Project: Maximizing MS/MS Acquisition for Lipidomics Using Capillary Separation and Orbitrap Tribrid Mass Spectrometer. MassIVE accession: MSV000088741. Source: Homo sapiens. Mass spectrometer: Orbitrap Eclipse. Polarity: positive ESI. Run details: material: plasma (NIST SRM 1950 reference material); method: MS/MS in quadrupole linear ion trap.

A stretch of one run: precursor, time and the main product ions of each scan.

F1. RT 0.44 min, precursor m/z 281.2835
Very strong: 72.998 267.029
Strong: 91.014 95.037 149.026 151.144 264.940
Medium: 80.926 97.092 149.904

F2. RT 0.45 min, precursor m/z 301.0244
Very strong: 241.877 283.052
Strong: 99.130 126.064 169.057 182.958 211.127 215.986 254.958
Medium: 272.979

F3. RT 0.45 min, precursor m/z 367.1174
Very strong: 101.024
Medium: 58.909 149.876 226.008 232.784 243.941 245.082 350.108
Weak: 56.911 87.062

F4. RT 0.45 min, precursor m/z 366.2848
Very strong: 243.959
Strong: 226.113
Medium: 56.913 58.937 83.076 85.005 121.065 162.950 225.751 293.761

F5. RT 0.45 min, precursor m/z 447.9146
Very strong: 99.043
Strong: 208.966 210.882 318.810 360.888 361.714 362.113
Medium: 92.121 149.114 359.895

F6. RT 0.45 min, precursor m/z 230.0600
Very strong: 100.100 100.987 202.009
Strong: 56.979 69.024 107.955 109.084 114.986 147.957 184.121

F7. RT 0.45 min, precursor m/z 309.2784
Very strong: 59.036
Medium: 56.943 117.044 123.090
Weak: 69.028 108.943 121.016 173.024 193.014 273.236

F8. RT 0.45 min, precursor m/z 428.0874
Very strong: 203.178 204.099
Strong: 71.078 139.046 185.161 186.112
Medium: 56.954 72.066 121.079 140.077

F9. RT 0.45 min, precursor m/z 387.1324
Very strong: 224.962 227.035
Strong: 72.922 91.009 167.090 223.023 225.985 239.089 241.024 301.091

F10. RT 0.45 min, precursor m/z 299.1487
Very strong: 57.028 281.087 282.984
Strong: 227.085
Medium: 54.992 68.977 70.956 111.046 229.012 257.028

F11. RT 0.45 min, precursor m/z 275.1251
Very strong: 56.959 94.994 121.157 215.066 239.152 257.133
Strong: 82.992 135.082 177.063 205.100

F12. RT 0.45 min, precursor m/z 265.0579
Very strong: 57.020 121.115 123.096 135.023 149.041 162.951 204.956
Strong: 58.922 83.059 98.928

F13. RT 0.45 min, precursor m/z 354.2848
Very strong: 58.906 86.927
Strong: 71.028 100.957 103.065 336.141
Medium: 72.933 88.103 108.986 308.088

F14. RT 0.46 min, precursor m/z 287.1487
Very strong: 69.019 98.935 111.092 269.083
Strong: 62.893 83.030 97.011 162.999 199.096 229.099

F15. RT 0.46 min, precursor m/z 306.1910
Very strong: 99.004
Strong: 73.043 306.192
Medium: 57.015 68.971 111.089 113.086 137.141 148.049 288.018

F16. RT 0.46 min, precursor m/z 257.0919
Very strong: 56.996 108.106
Strong: 71.070 136.033 141.982 183.035
Medium: 68.992 122.065 228.854 239.040

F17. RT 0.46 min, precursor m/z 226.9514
Very strong: 54.971
Strong: 83.027
Medium: 73.011 209.128
Weak: 56.945 84.939 95.026 107.074 121.081 123.048

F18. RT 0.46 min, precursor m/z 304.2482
Very strong: 111.080
Strong: 69.038
Medium: 99.049 112.996 199.073
Weak: 80.895 142.063 215.039 230.949 287.232

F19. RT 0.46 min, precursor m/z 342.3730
Very strong: 56.968 99.110
Strong: 71.079 73.903 85.041 91.079 95.104 96.999 100.133 111.010

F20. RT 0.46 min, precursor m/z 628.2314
Very strong: 221.028 222.962 241.015
Strong: 150.009 167.072 227.092 294.924 296.906 301.147 568.146

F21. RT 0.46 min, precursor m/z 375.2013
Very strong: 90.955 99.050
Strong: 56.944 109.114 272.950 286.969 357.111
Medium: 121.002 315.199 359.219

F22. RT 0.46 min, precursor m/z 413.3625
Very strong: 71.058 84.986 101.108 111.036 128.960 301.277
Strong: 189.052 203.102 326.116 395.340

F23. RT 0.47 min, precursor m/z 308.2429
Very strong: 56.944 58.929 101.019
Strong: 121.081 249.035
Medium: 68.996 89.102 99.138 121.986 172.856

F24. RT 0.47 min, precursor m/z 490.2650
Very strong: 99.063
Strong: 419.917
Medium: 54.986 72.942 229.124 261.972 324.950 371.369 434.041 471.571

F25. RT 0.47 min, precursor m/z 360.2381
Very strong: 99.022 162.987
Strong: 100.081 101.047 115.099
Medium: 90.935 142.034 152.911 268.905 271.120

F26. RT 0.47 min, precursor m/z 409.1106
Very strong: 228.934 229.940 271.114 272.119
Strong: 101.103 240.164 305.174 338.849 374.184 393.118

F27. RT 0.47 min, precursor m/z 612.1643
Very strong: 355.042 355.943 356.942
Strong: 239.168 241.096 298.961 357.278
Medium: 284.954 299.302 300.774

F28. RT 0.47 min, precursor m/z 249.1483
Very strong: 161.076 193.037
Strong: 56.961 58.961 118.026 133.013 137.014 160.139
Medium: 121.102 189.062

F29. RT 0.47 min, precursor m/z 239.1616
Very strong: 222.045
Strong: 44.966 57.039 73.030 74.046 91.042 158.121 212.118
Medium: 86.005 194.087

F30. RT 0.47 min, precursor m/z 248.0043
Very strong: 172.062 192.093 224.918
Strong: 58.975 82.973 108.870 164.081 165.944 185.012 201.947

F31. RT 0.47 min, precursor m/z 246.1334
Very strong: 69.010 115.099 161.927
Strong: 97.092
Medium: 55.060 101.091 113.926 134.101 217.765 218.184

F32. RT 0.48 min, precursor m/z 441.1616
Very strong: 99.094
Strong: 352.166

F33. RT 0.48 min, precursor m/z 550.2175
Very strong: 221.077 223.084 239.155 240.039 241.084 296.198
Strong: 222.064 226.028 298.145 300.996

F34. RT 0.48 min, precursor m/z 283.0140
Very strong: 142.021
Strong: 88.023
Medium: 54.932

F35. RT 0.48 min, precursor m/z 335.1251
Very strong: 91.038 100.923 129.152 133.017 137.101 200.933 205.868 273.100 289.981 317.990

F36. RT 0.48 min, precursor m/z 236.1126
Very strong: 57.024 58.983 95.087 107.054 135.003 149.014 177.102 219.271 220.057
Strong: 136.999

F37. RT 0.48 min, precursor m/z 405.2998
Very strong: 70.999 148.988 224.143 227.954 298.244
Strong: 57.044 222.013 226.113 226.947 239.012

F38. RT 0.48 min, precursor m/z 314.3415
Very strong: 54.907 91.040 225.073
Strong: 81.058 92.080 148.987
Medium: 98.999 149.907
Weak: 78.992 226.105

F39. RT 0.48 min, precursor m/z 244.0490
Very strong: 55.009 82.995
Strong: 73.001 159.916
Medium: 84.944 112.003 131.943 157.959 216.067
Weak: 187.987

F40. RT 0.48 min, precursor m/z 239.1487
Very strong: 54.968 56.969 68.998 97.114 105.060 222.967
Strong: 111.080 120.968 123.020 185.184

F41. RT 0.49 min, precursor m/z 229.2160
Very strong: 100.116
Strong: 108.057
Medium: 68.984 114.077 115.077
Weak: 54.947 83.020 88.019 95.069 150.961

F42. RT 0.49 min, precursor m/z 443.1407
Very strong: 203.095
Strong: 185.090
Medium: 56.989 71.062 121.081 139.088
Weak: 166.995 239.076 240.042 315.161

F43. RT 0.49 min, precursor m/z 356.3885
Very strong: 91.061
Strong: 56.983 72.997 92.064 249.193 284.968 286.027 304.009
Medium: 74.056 83.111

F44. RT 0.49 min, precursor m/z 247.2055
Very strong: 56.961 107.129 114.974 224.154
Strong: 94.987 109.055 121.005 145.052 173.118 201.221

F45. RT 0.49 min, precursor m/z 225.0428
Very strong: 55.019 82.990
Strong: 72.997
Medium: 209.150
Weak: 56.950 68.976 84.997 94.983 121.080 123.052

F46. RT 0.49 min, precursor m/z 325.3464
Very strong: 57.036 69.014 71.052 97.042
Strong: 84.873 85.987 95.030 129.058 137.008 225.153

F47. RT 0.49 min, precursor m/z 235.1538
Very strong: 235.156
Strong: 56.964 179.111
Weak: 95.009 101.011 107.076 109.106 123.006 133.179 217.121

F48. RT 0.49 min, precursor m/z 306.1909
Very strong: 121.079
Strong: 213.092
Medium: 57.001 59.023 95.120 99.043 111.093 137.018 163.006 289.226

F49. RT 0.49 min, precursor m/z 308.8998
Very strong: 59.026
Medium: 116.941 123.038
Weak: 84.952 129.153 229.196 241.141 246.997 263.045 290.813

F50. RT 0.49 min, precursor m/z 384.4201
Very strong: 58.897
Strong: 56.919 70.966 272.098 334.667
Medium: 85.043 111.113 116.902 125.039 221.262

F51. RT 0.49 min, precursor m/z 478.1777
Very strong: 149.026 223.111 225.045 226.975 239.113 241.101 297.062 298.986 301.076 371.122

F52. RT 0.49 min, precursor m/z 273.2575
Very strong: 255.196
Strong: 69.066 109.037 135.148 147.044 158.913 199.055 213.078 215.195 230.923

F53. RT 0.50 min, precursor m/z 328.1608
Very strong: 221.075 239.078
Strong: 99.014 225.114
Medium: 73.034 227.047
Weak: 152.989 174.977 229.006 239.774

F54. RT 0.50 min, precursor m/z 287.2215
Very strong: 99.096
Strong: 68.967 111.135 124.954 269.107
Medium: 54.977 57.041 161.907 177.153 241.146

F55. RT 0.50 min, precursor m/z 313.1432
Very strong: 91.021 92.103 121.089 139.063 149.089 203.041 226.146
Strong: 54.910 56.897 81.022

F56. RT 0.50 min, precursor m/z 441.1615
Very strong: 98.984 99.966
Strong: 231.019
Medium: 58.957 179.131 190.859 353.164 356.837 395.664 398.343

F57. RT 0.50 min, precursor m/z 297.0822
Very strong: 226.895 228.024
Strong: 72.987 73.994 81.116 91.018 99.112 225.887 229.859 284.085

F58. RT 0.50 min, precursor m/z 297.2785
Very strong: 227.051
Strong: 73.007 90.975 225.033
Medium: 54.928 56.899 80.964 226.134 228.977 283.065

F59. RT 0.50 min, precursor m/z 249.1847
Very strong: 56.938 232.049
Strong: 58.019 69.016 79.014 81.088 101.114 162.008 194.205 204.216

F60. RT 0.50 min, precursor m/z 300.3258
Very strong: 57.055 110.998 282.071 283.909
Strong: 68.976 71.021 82.912 85.114 93.128 265.825

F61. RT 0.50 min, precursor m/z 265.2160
Very strong: 68.989 95.080 148.944 177.040 209.160 219.111 247.097
Strong: 109.054 159.036 223.951

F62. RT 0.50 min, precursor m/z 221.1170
Very strong: 72.932 73.950 91.040 92.020 204.058
Medium: 74.993 96.023
Weak: 87.001 165.930 202.052

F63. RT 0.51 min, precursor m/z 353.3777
Very strong: 99.016 99.988
Strong: 56.973 83.077 85.049 229.956
Medium: 71.008 317.078 324.990 335.274

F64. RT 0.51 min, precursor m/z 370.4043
Very strong: 148.995 167.073 299.985
Strong: 149.907 167.991 299.096 328.105
Medium: 72.991 91.071 282.196

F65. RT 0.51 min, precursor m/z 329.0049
Very strong: 90.992 98.919
Strong: 148.937 223.021 240.931
Medium: 83.031 109.144 221.021 227.055 273.981

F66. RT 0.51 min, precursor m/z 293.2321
Very strong: 101.071
Medium: 56.932 58.935 71.052 81.020 121.043 123.079 149.064 163.119 237.191

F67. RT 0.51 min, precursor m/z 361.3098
Very strong: 128.971 162.998 185.157
Strong: 68.939 73.035 94.993 123.134 135.144 164.141 343.159

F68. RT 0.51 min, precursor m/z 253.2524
Very strong: 56.983 99.001 141.002 197.097
Strong: 80.979 95.022 123.007 137.059 179.082
Medium: 193.078

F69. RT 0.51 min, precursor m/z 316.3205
Very strong: 54.970 56.975 202.978 204.069 263.196
Strong: 91.067 226.979 243.928 260.024 297.925

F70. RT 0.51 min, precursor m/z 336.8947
Very strong: 58.927 81.021 146.956 237.036 309.084
Strong: 121.060 175.171 228.935 262.974 318.957

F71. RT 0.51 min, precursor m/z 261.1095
Very strong: 158.977 159.827 172.987 218.959 243.185
Strong: 56.916 95.083 135.027 149.095 186.996

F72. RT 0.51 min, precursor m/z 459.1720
Very strong: 358.953
Strong: 429.064
Medium: 73.033 91.015 148.974 167.022 340.983
Weak: 223.010 358.302 445.050

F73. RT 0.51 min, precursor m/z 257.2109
Very strong: 56.955 108.063 136.014
Strong: 68.986 71.066 89.082 95.082 122.033 142.054 201.068

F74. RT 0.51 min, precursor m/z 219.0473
Very strong: 73.100 91.088
Medium: 94.995 105.050
Weak: 74.940 137.063 142.948 161.128 179.057 207.032

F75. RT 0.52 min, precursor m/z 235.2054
Very strong: 140.958 219.032
Strong: 57.031 95.041 180.078
Medium: 57.992 76.934 102.086 104.080 133.020

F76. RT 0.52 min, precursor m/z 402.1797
Very strong: 99.096 222.081 225.052 226.004 239.057 240.019 296.064
Strong: 221.158 295.106 300.101

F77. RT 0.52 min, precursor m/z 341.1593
Very strong: 72.983 91.066 99.071
Strong: 324.862
Medium: 54.912 57.085 81.005 269.111 323.020
Weak: 85.001

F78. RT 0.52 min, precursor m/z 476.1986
Very strong: 149.048 166.977 223.063 224.973 227.023 240.033 241.050 299.902 301.204 372.089

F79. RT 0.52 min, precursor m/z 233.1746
Very strong: 57.040 173.121 205.107 215.125
Strong: 59.041 95.020 109.006 145.062 149.019 159.051

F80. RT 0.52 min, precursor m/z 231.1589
Very strong: 54.930 95.021 121.139 123.107 131.081 149.176 157.000 161.144 171.074 202.977

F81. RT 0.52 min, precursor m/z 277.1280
Very strong: 235.178
Strong: 157.022 159.087
Medium: 56.953 104.996 120.969 133.063 171.077 179.157 221.122

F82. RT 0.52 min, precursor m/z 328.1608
Very strong: 99.021
Medium: 174.875 222.027 226.104 238.962 240.113
Weak: 56.941 128.952 187.083 221.147

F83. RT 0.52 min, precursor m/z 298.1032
Very strong: 228.049
Strong: 91.071 92.020 99.062 226.094 226.868 227.191 283.930
Medium: 73.054 93.112

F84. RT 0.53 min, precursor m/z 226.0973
Very strong: 54.954
Strong: 73.045 83.033
Medium: 209.168
Weak: 56.911 69.020 85.074 95.051 109.029 123.058

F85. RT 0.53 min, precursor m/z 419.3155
Very strong: 171.085 172.080
Strong: 56.961 85.089
Medium: 70.998 72.045 82.990 149.029 149.815 166.927

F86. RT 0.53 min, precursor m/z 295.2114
Very strong: 225.091
Strong: 73.046 91.087
Medium: 226.966
Weak: 56.966

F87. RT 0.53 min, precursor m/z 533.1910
Very strong: 221.118 225.155 239.043 239.940 241.001
Strong: 149.015 223.006 227.005 295.031 297.139

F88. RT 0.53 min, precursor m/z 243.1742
Very strong: 57.001 113.003 123.049 201.140 225.172
Strong: 97.082 105.045 121.138 145.010 168.990

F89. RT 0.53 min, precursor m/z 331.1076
Very strong: 98.994
Strong: 108.079 229.064
Medium: 90.958 95.062 148.960 271.008
Weak: 56.980 230.902 238.041

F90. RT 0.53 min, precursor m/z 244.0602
Very strong: 54.911 83.026
Strong: 72.995 159.942
Medium: 84.957 111.953 129.921 132.003 215.968 226.113

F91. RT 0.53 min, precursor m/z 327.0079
Very strong: 221.152 239.057
Strong: 98.964 224.979
Medium: 56.985 72.971 91.063 229.185 234.237 252.054

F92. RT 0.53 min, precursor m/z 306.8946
Very strong: 121.030
Strong: 213.117
Medium: 58.938 90.973 110.922 149.023 230.938 261.082 289.269
Weak: 251.080

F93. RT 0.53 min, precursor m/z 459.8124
Very strong: 149.026 221.116 222.051 238.932 299.005 300.037
Strong: 167.052 225.088 226.151 240.028

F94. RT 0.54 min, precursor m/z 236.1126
Very strong: 56.988 122.031 164.112 181.975 221.074
Strong: 58.908 86.976 110.079
Medium: 154.021 177.991

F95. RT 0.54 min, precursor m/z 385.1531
Very strong: 225.097 226.991 241.042
Strong: 167.093 221.095 223.104 226.064 239.029 299.103 301.036

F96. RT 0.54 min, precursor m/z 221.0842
Very strong: 149.029
Strong: 72.967 91.013
Medium: 75.024 93.041 208.953
Weak: 56.996 109.110 121.057 205.169

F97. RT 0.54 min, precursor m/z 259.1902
Very strong: 101.021 111.074 129.012 158.972 213.013 214.863 215.204
Strong: 166.865 175.063 241.030

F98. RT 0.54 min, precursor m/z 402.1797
Very strong: 71.055 149.057 227.035 227.998 298.105
Strong: 222.165 224.060 225.954 240.089 301.971

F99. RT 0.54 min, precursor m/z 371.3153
Very strong: 73.032 91.031 287.045
Strong: 111.021 129.043 147.017 284.894 301.067 355.146 357.145

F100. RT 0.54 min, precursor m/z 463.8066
Very strong: 361.002
Strong: 360.289 407.805 431.084
Medium: 73.016 358.931 407.273 425.409 425.905 431.406
